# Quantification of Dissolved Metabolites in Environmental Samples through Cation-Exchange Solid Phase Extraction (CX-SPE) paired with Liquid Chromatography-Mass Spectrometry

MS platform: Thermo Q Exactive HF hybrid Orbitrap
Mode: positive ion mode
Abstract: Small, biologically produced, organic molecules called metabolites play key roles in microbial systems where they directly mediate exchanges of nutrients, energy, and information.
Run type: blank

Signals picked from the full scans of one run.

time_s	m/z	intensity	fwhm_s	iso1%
717	130.050	1.5e4	26	-
718	313.996	1.7e4	20	-
719	245.079	4.2e4	213	-
719	399.347	1.6e4	16	-
719	168.033	1.6e4	12	-
719	148.061	5.6e4	25	-
719	474.894	1.7e4	47	-
719	185.140	1.7e4	58	-
720	400.888	6.5e4	202	-
720	130.098	1.9e4	10	-
721	338.870	2.0e4	65	-
722	294.952	5.3e4	230	-
722	240.919	4.0e4	79	-
722	382.877	2.8e4	71	-
723	356.881	4.3e4	56	-
723	276.895	2.2e4	70	-
724	278.903	1.2e5	69	-
724	322.867	2.5e4	72	-
724	304.900	1.6e4	89	-
724	536.166	1.5e4	93	-
725	378.863	2.6e4	78	-
727	218.937	9.6e4	78	-
727	396.917	2.6e4	93	-
727	107.967	1.8e4	106	-
727	198.085	1.7e4	14	-
728	103.062	2.1e4	32	-
728	401.888	1.7e4	95	-
730	176.103	3.5e4	21	-
732	178.009	2.4e4	20	-
733	134.045	4.0e4	17	-
733	85.040	1.6e4	24	-
734	140.959	8.0e4	217	-
734	336.862	2.7e4	63	-
734	279.903	2.1e4	103	-
734	438.830	1.6e4	36	-
735	201.033	1.4e5	11	-
736	223.015	3.7e4	12	-
736	133.063	1.8e4	9	-
737	88.088	1.7e4	40	-
737	398.000	1.6e4	55	-
738	114.103	2.7e4	13	-
738	130.098	2.6e4	10	-
738	399.891	1.9e4	60	-
738	128.118	1.6e4	13	-
739	587.750	2.2e4	99	-
739	146.118	1.8e4	133	-
740	199.991	1.8e4	18	-
740	174.088	1.6e4	27	-
740	301.885	1.6e4	43	-
741	615.261	1.6e4	14	-
741	116.082	1.5e4	11	-
742	316.023	4.3e4	11	-
742	486.084	2.3e4	11	-
742	336.971	2.2e4	12	-
742	139.098	1.7e4	77	-
742	88.022	1.6e4	28	-
743	296.978	3.5e4	10	-
744	347.139	1.5e5	11	15
744	274.996	8.5e4	11	-
744	131.163	1.5e4	27	-
745	238.993	2.0e4	14	-
745	262.900	1.5e4	65	-
746	432.238	1.7e4	143	-
747	357.990	1.6e4	21	-
748	148.935	1.6e4	29	-
749	424.024	1.6e4	34	-
750	354.027	1.5e4	16	-
752	133.063	2.2e4	18	-
753	149.060	1.5e4	24	-
755	106.053	3.7e4	6	-
755	179.065	1.5e4	15	-
758	151.050	1.7e4	173	-
759	505.093	2.8e4	10	-
759	477.104	1.5e4	11	-
760	376.143	1.4e5	11	-
760	610.216	1.8e4	9	-
761	483.110	8.5e4	12	-
761	461.129	7.0e4	11	-
761	588.233	7.0e4	10	-
761	337.154	2.9e4	11	-
761	379.150	2.7e4	11	-
761	398.125	2.5e4	12	-
761	361.118	1.8e4	8	-
761	567.093	1.5e4	5	-
762	371.187	9.7e4	10	-
762	435.105	7.0e4	11	-
762	457.087	2.6e4	12	-
762	133.064	2.1e4	76	-
762	374.195	1.9e4	11	-
763	393.120	5.5e4	9	-
763	274.038	3.2e4	13	-
763	144.113	2.6e4	58	-
763	288.976	2.5e4	8	-
763	437.101	2.3e4	9	-
763	629.093	1.7e4	8	-
764	106.053	4.0e4	113	-
769	247.997	2.1e4	22	-
770	113.108	1.4e5	4	-
770	204.033	6.1e4	19	-
770	114.103	5.5e4	6	-
770	152.118	2.4e4	19	-
770	128.118	2.3e4	6	-
770	141.102	2.3e4	26	-
770	167.093	1.9e4	93	-
770	170.093	1.5e4	11	-
770	137.108	1.5e4	6	-
771	204.979	2.9e4	12	-
771	162.998	2.6e4	10	-
772	294.969	6.8e4	12	-
772	587.249	4.1e4	82	-
772	187.006	3.4e4	21	-
772	311.057	2.9e4	8	-
772	355.021	2.5e4	8	-
772	286.956	1.8e4	10	-
772	224.972	1.6e4	11	-
772	400.934	1.5e4	9	-
773	400.093	4.2e4	11	-
773	246.964	3.6e4	11	-
773	333.039	3.4e4	8	-
773	422.075	1.9e4	10	-
773	244.972	1.5e4	10	-
774	228.998	1.3e5	12	-
774	238.977	6.6e4	12	-
774	112.062	3.8e4	14	-
774	278.969	1.8e4	13	-
774	172.024	1.7e4	9	-
774	228.033	1.6e4	15	-
774	144.081	1.5e4	12	-
775	216.995	1.1e5	12	-
775	378.111	5.6e4	10	-
775	184.980	3.4e4	15	-
775	334.962	2.8e4	11	-
775	195.013	2.0e4	11	-
776	127.025	6.3e4	12	-
776	428.083	1.9e4	11	-
776	108.081	1.7e4	264	-
779	213.094	2.3e4	8	-
784	294.874	1.8e4	80	-
784	167.107	1.6e4	64	-
784	113.060	1.5e4	164	-
788	274.910	1.4e5	86	-
788	362.024	6.3e4	87	-
788	252.025	4.9e4	283	-
788	202.922	2.9e4	87	-
789	243.150	1.7e4	75	-
789	279.903	1.6e4	25	-
789	276.895	1.6e4	82	-
789	467.147	1.5e4	42	-
790	424.024	1.8e4	28	-
790	399.891	1.5e4	100	-
791	296.053	7.7e4	222	-
791	120.941	2.0e4	167	-
791	464.993	1.6e4	38	-
791	262.900	1.6e4	87	-
791	189.114	1.6e4	81	-
794	213.094	2.6e4	9	-
794	317.997	2.1e4	90	-
795	202.934	3.5e4	86	-
795	184.920	2.8e4	97	-
795	146.926	2.7e4	101	-
795	419.982	1.5e4	66	-
798	129.957	3.0e4	94	-
799	165.991	1.7e4	24	-
800	296.918	3.8e4	86	-
800	402.017	3.3e4	70	-
800	313.144	2.2e4	280	-
801	130.098	3.9e4	8	-
801	114.103	3.4e4	6	-
801	145.097	2.4e4	25	-
801	88.088	2.0e4	46	-
801	100.051	1.7e4	51	-
801	335.978	1.7e4	102	-
804	232.912	1.8e4	86	-
804	137.984	1.5e4	74	-
805	402.884	2.7e4	83	-
805	162.929	1.6e4	89	-
806	226.905	4.0e4	85	-
806	240.967	1.8e4	28	-
807	78.956	5.3e4	195	-
807	112.062	5.0e4	16	-
808	178.993	4.6e4	27	-
808	96.056	4.1e4	22	-
808	200.975	3.6e4	29	-
808	120.056	2.6e4	24	-
808	213.094	2.3e4	10	-
808	467.988	1.5e4	48	-
808	107.967	1.5e4	56	-
809	120.081	1.6e4	48	-
810	340.883	5.3e4	87	-
810	292.876	5.0e4	85	-
810	250.892	4.9e4	86	-
810	380.875	2.5e4	75	-
810	126.078	2.2e4	118	-
810	160.902	1.7e4	86	-
811	318.901	4.2e4	84	-
811	108.056	1.6e4	183	-
812	130.958	2.3e4	137	-
814	352.260	1.5e4	66	-
815	242.908	2.2e4	63	-
815	398.841	1.6e4	53	-
816	380.900	1.7e4	88	-
817	246.965	1.9e4	20	-
817	262.960	1.7e4	16	-
818	181.034	9.2e4	323	-
818	164.930	5.9e4	65	-
818	220.925	3.1e4	60	-
823	290.884	2.9e4	86	-
823	332.869	2.2e4	86	-
823	210.930	1.8e4	114	-
824	540.211	1.8e4	46	-
826	220.947	2.8e4	12	-
827	198.965	4.5e4	11	-
827	398.000	1.5e4	9	-
829	92.071	3.7e4	259	-
829	526.884	1.5e4	28	-
830	102.067	6.5e4	4	-
830	130.098	5.8e4	7	-
830	114.103	3.8e4	11	-
830	88.088	3.0e4	5	-
830	100.051	2.3e4	19	-
830	128.118	2.0e4	8	-
830	139.098	1.9e4	34	-
830	313.996	1.7e4	29	-
830	74.080	1.6e4	34	-
830	141.102	1.5e4	61	-
831	282.963	2.2e4	12	-
832	333.123	1.8e4	13	-
833	260.981	4.7e4	13	-
833	239.149	1.5e4	49	-
836	190.108	1.5e4	23	-
837	305.048	2.1e4	13	-
838	322.910	3.0e4	90	-
838	111.081	1.5e4	19	-
841	142.948	3.7e4	67	-
842	268.947	8.2e4	15	-
842	287.992	4.5e4	13	-
842	458.053	1.9e4	15	-
843	246.965	1.1e5	14	-
843	112.062	3.3e4	16	-
843	308.939	3.3e4	15	-
843	357.990	1.8e4	86	-
843	324.942	1.5e4	15	-
844	186.912	4.9e4	85	-
844	319.107	3.5e4	13	-
845	230.917	4.4e4	92	-
847	213.094	2.1e4	6	-
848	310.877	2.5e4	26	-
848	422.870	2.3e4	85	-
854	180.895	2.2e4	68	-
854	304.900	1.6e4	91	-
855	216.970	1.8e4	13	-
856	194.988	2.6e4	16	-
856	212.936	1.5e4	8	-
858	204.913	8.1e4	44	-
858	270.885	3.5e4	40	-
858	214.984	2.8e4	154	-
858	376.008	2.0e4	52	-
858	222.879	1.7e4	18	-
858	220.887	1.5e4	23	-
864	436.912	1.8e4	20	-
864	414.904	1.5e4	11	-
865	374.911	5.2e4	20	-
865	284.921	4.1e4	21	-
865	364.935	3.4e4	20	-
865	480.035	2.9e4	22	-
865	326.905	2.9e4	8	-
865	352.929	2.7e4	21	-
865	306.921	2.1e4	20	-
865	324.913	2.0e4	21	-
865	336.326	2.0e4	25	-
866	308.939	1.4e5	22	11
866	309.973	7.5e4	21	-
866	286.957	7.4e4	21	-
866	492.923	6.5e4	16	20
866	304.923	5.2e4	22	-
866	193.002	5.0e4	164	-
866	414.930	2.5e4	20	-
866	214.960	2.1e4	13	-
866	576.905	1.7e4	15	-
867	458.053	1.4e5	18	-
867	542.915	2.8e4	18	-
867	524.904	2.6e4	19	-
867	528.899	2.0e4	17	-
867	514.905	1.6e4	15	-
868	682.028	7.4e4	16	28
868	213.094	3.0e4	26	-
868	464.933	1.9e4	11	-
868	399.347	1.6e4	113	-
868	330.947	1.5e4	17	-
869	554.923	3.5e4	14	-
870	156.991	8.3e4	15	-
870	139.988	7.6e4	140	-
870	115.964	4.0e4	5	-
870	158.986	2.9e4	9	-
870	200.968	2.2e4	160	-
870	202.180	2.1e4	639	-
870	329.018	1.8e4	15	-
870	145.097	1.6e4	68	-
870	181.011	1.6e4	12	-
870	141.102	1.5e4	28	-
870	694.916	1.4e5	13	26
870	444.003	1.1e5	12	15
870	262.939	1.0e5	18	-
870	486.915	8.6e4	14	16
870	461.030	4.8e4	13	-
870	208.934	3.8e4	109	-
870	439.048	3.5e4	11	-
870	220.028	3.1e4	12	-
870	459.056	2.6e4	20	-
870	677.073	2.3e4	13	-
870	660.046	1.9e4	10	-
871	237.054	4.0e4	10	-
871	266.010	3.0e4	12	-
871	710.890	2.6e4	12	-
871	382.888	2.3e4	20	-
871	814.865	2.0e4	12	-
871	384.221	1.9e4	47	-
871	120.066	1.6e4	30	-
872	318.939	1.6e4	13	-
873	456.074	2.5e4	12	-
873	186.953	2.4e4	100	-
873	224.983	1.5e4	11	-
874	590.890	5.7e4	18	-
874	164.971	2.1e4	70	-
874	367.917	1.9e4	18	-
874	181.170	1.6e4	264	-
875	344.932	2.1e4	20	-
875	152.047	1.7e4	24	-
877	582.918	2.3e4	11	-
878	96.056	5.8e4	22	-
878	112.062	5.1e4	13	-
878	120.056	3.3e4	15	-
878	578.002	2.4e4	22	-
878	612.872	2.3e4	19	-
878	70.041	2.1e4	18	-
878	222.950	2.0e4	120	-
878	98.097	1.7e4	22	-
878	368.910	1.7e4	14	-
878	192.175	1.7e4	12	-
878	120.081	1.5e4	21	-
878	604.900	1.5e4	9	-
879	358.942	9.0e4	10	-
879	380.924	8.2e4	8	-
879	388.896	6.5e4	11	-
879	97.051	1.9e4	25	-
879	402.906	1.7e4	8	-
879	144.081	1.7e4	20	-
880	410.878	1.8e4	6	-
880	536.166	1.7e4	162	-
880	108.045	1.6e4	30	-
880	289.049	1.5e4	6	-
880	492.902	1.5e4	8	-
881	400.888	2.5e4	12	-
881	142.948	1.8e4	16	-
881	500.873	1.8e4	9	-
881	180.982	1.7e4	146	-
882	234.918	8.5e4	13	-
882	302.905	2.5e4	9	-
882	172.923	1.9e4	11	-
882	167.997	1.8e4	45	-
882	300.885	1.6e4	11	-
882	217.089	1.6e4	88	-
882	486.864	1.5e4	12	-
882	322.911	1.5e4	14	-
883	262.913	4.0e4	10	-
883	290.908	2.4e4	7	-
883	296.052	2.0e4	12	-
884	134.967	1.0e5	13	-
884	196.941	7.3e4	12	-
884	346.055	4.7e4	11	-
884	262.960	3.2e4	11	-
884	230.917	3.0e4	16	-
884	268.926	2.7e4	9	-
884	388.875	1.8e4	9	-
884	368.037	1.8e4	10	-
884	137.071	1.5e4	32	-
885	274.910	3.2e4	12	-
885	164.930	2.1e4	10	-
885	276.962	1.9e4	23	-
885	303.986	1.8e4	10	-
885	284.942	1.8e4	6	-
886	276.898	9.3e4	11	-
886	298.880	5.4e4	10	-
886	487.986	1.6e4	8	-
887	106.053	3.3e4	187	-
887	338.872	2.1e4	9	-
887	466.004	1.7e4	11	-
888	180.895	7.5e4	11	-
888	270.885	5.4e4	12	-
888	310.878	3.3e4	8	-
888	382.909	3.1e4	10	-
888	220.887	2.3e4	12	-
888	360.868	1.5e4	10	-
889	166.916	4.1e4	12	-
889	376.008	2.9e4	10	-
889	418.829	2.3e4	8	-
889	495.958	1.9e4	7	-
889	254.916	1.5e4	9	-
890	140.986	1.3e5	53	-
890	306.852	1.0e5	9	-
